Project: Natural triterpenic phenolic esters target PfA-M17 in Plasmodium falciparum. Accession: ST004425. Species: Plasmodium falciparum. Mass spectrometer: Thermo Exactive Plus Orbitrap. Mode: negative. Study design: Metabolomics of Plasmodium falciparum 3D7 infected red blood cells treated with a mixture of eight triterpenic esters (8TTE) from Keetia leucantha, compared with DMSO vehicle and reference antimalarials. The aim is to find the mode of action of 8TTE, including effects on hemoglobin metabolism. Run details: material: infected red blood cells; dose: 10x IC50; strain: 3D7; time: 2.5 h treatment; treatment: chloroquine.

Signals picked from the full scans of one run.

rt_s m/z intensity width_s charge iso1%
59 141.028 3.6e5 5 - -
60 141.013 1.5e6 6 - -
60 141.004 5.2e5 3 1 6
60 251.050 3.3e5 17 - -
61 797.037 1.7e6 10 - -
62 756.035 4.3e5 9 - -
62 322.993 3.7e5 10 - -
62 715.034 3.3e6 9 1 18
62 649.006 1.4e6 8 1 18
62 731.008 1.0e6 8 1 24
62 764.022 4.1e5 6 1 17
63 485.000 2.9e6 9 1 13
63 567.003 2.3e6 8 1 14
63 238.992 1.9e6 10 1 8
63 169.047 8.2e5 17 1 9
63 798.040 4.0e5 9 1 22
64 119.034 4.0e5 35 - -
68 116.928 9.1e5 14 - -
69 116.928 9.4e5 5 - -
69 266.061 3.2e5 5 1 10
69 184.058 8.2e5 6 1 6
69 102.055 4.0e5 8 1 5
76 299.004 5.3e5 13 1 9
76 96.969 4.0e5 14 - -
77 201.024 4.2e5 13 - -
77 116.928 1.2e6 2 - -
77 174.956 6.1e5 18 - -
77 145.061 6.1e5 2 - -
78 104.035 7.5e5 4 1 3
78 156.027 5.9e5 4 1 5
79 131.045 2.6e6 5 1 4
79 213.048 8.5e5 4 1 7
79 186.037 7.7e5 4 1 6
79 116.928 1.2e6 22 - -
79 227.064 1.0e6 4 1 8
79 104.035 7.7e5 4 1 3
79 170.042 4.2e5 4 - -
79 113.035 3.7e5 5 - -
80 88.040 4.9e5 5 - -
80 89.024 3.4e5 5 - -
